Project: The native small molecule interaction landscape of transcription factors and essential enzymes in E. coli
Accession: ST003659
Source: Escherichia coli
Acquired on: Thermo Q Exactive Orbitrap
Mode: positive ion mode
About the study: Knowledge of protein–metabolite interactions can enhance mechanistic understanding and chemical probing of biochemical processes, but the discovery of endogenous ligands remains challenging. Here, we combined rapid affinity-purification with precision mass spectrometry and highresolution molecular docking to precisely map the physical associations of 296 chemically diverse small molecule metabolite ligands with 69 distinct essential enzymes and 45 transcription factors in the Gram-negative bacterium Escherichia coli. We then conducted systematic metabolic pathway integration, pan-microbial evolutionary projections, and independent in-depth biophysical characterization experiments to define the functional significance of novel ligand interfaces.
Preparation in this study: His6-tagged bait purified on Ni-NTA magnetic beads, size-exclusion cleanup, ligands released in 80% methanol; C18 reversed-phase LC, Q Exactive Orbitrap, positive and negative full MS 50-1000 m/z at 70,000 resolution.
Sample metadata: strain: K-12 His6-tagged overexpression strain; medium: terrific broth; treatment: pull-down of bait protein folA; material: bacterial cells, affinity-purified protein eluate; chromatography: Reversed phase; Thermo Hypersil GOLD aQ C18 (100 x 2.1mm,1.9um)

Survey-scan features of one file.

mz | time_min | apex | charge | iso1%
501.391 | 7.26 | 2.2e7 | 1 | 25
501.407 | 7.26 | 9.1e6 | 1 | 33
517.402 | 7.26 | 2.6e6 | 1 | 33
533.397 | 7.26 | 9.5e5 | 1 | 32
523.374 | 7.26 | 7.2e5 | 1 | 30
390.264 | 7.26 | 6.5e5 | - | -
441.370 | 7.26 | 5.9e5 | - | -
622.406 | 7.26 | 3.4e5 | 1 | 47
406.258 | 7.26 | 2.7e5 | - | -
118.156 | 7.28 | 6.5e5 | - | -
696.443 | 7.28 | 5.6e5 | - | -
574.264 | 7.28 | 3.7e5 | - | -
507.379 | 7.28 | 2.7e5 | - | -
292.180 | 7.28 | 2.5e5 | - | -
666.432 | 7.30 | 3.9e5 | - | -
488.299 | 7.32 | 2.6e6 | 1 | 31
409.161 | 7.32 | 1.4e6 | 1 | 29
740.468 | 7.32 | 3.3e5 | - | -
525.428 | 7.34 | 3.2e6 | 1 | 26
526.276 | 7.34 | 1.3e6 | - | -
754.484 | 7.34 | 5.7e5 | - | -
504.294 | 7.34 | 5.4e5 | - | -
710.458 | 7.34 | 4.8e5 | 1 | 35
235.143 | 7.34 | 3.6e5 | - | -
521.307 | 7.34 | 2.6e5 | - | -
784.494 | 7.34 | 2.5e5 | - | -
600.446 | 7.36 | 6.7e5 | 1 | 37
798.510 | 7.36 | 4.2e5 | - | -
319.167 | 7.36 | 2.9e5 | - | -
886.562 | 7.36 | 2.8e5 | 1 | 44
515.423 | 7.40 | 1.4e7 | 1 | 33
531.418 | 7.40 | 3.1e6 | 1 | 35
547.412 | 7.40 | 1.8e6 | 1 | 31
644.471 | 7.40 | 9.5e5 | 1 | 42
688.497 | 7.40 | 7.6e5 | 1 | 31
118.158 | 7.40 | 5.7e5 | - | -
660.467 | 7.40 | 3.9e5 | - | -
569.394 | 7.40 | 3.3e5 | 1 | 57
616.440 | 7.40 | 2.9e5 | - | -
704.492 | 7.40 | 2.5e5 | - | -
257.219 | 7.42 | 4.5e6 | - | -
118.156 | 7.42 | 7.6e5 | - | -
513.428 | 7.42 | 7.0e5 | - | -
732.523 | 7.42 | 5.2e5 | - | -
483.417 | 7.42 | 3.2e5 | - | -
776.550 | 7.44 | 2.5e5 | - | -
279.263 | 7.46 | 3.5e5 | - | -
477.379 | 7.52 | 3.1e6 | 1 | 27
493.374 | 7.52 | 1.0e6 | - | -
488.313 | 7.54 | 1.8e6 | 1 | 30
450.300 | 7.54 | 2.7e5 | - | -
232.086 | 7.54 | 2.7e5 | - | -
371.326 | 7.56 | 5.3e5 | - | -
529.439 | 7.58 | 8.9e7 | 1 | 33
545.434 | 7.58 | 2.4e7 | 1 | 35
561.428 | 7.58 | 1.3e7 | 1 | 35
497.433 | 7.58 | 3.9e6 | 1 | 27
532.439 | 7.58 | 1.2e6 | 1 | 11
583.410 | 7.58 | 9.1e5 | 1 | 38
513.428 | 7.58 | 7.2e5 | - | -
118.087 | 7.58 | 5.7e5 | - | -
548.432 | 7.58 | 2.8e5 | - | -
516.331 | 7.60 | 5.8e6 | 1 | 32
532.326 | 7.60 | 1.4e6 | 1 | 29
554.307 | 7.60 | 7.6e5 | - | -
437.192 | 7.60 | 6.7e5 | - | -
488.298 | 7.60 | 5.1e5 | - | -
689.533 | 7.64 | 1.2e6 | - | -
721.522 | 7.64 | 3.4e5 | - | -
705.527 | 7.64 | 2.7e5 | - | -
733.559 | 7.66 | 8.2e5 | 1 | 54
118.157 | 7.66 | 8.2e5 | - | -
543.454 | 7.68 | 1.4e7 | 1 | 34
559.449 | 7.68 | 3.8e6 | 1 | 32
575.444 | 7.68 | 2.9e6 | 1 | 33
118.090 | 7.68 | 4.6e5 | - | -
258.223 | 7.70 | 7.2e5 | - | -
283.173 | 7.72 | 2.5e5 | - | -
243.287 | 7.74 | 1.9e6 | 1 | 9
285.171 | 7.74 | 2.8e5 | - | -
541.460 | 7.76 | 3.5e6 | 1 | 30
557.454 | 7.76 | 1.2e6 | - | -
704.520 | 7.76 | 2.7e5 | - | -
242.283 | 7.80 | 1.2e7 | - | -
677.536 | 7.81 | 3.7e6 | 1 | 45
693.531 | 7.81 | 3.0e6 | 1 | 37
709.526 | 7.81 | 2.6e6 | 1 | 38
576.416 | 7.81 | 7.2e5 | - | -
235.140 | 7.81 | 5.0e5 | - | -
235.336 | 7.81 | 4.5e5 | - | -
557.471 | 7.81 | 2.6e5 | - | -
585.485 | 7.83 | 2.6e6 | 1 | 35
748.547 | 7.83 | 4.0e5 | - | -
617.475 | 7.85 | 7.2e5 | - | -
601.480 | 7.85 | 6.7e5 | - | -
629.512 | 7.89 | 1.5e6 | - | -
525.465 | 7.89 | 9.7e5 | - | -
661.502 | 7.89 | 5.7e5 | - | -
792.573 | 7.89 | 4.3e5 | 1 | 57
645.506 | 7.89 | 3.7e5 | - | -
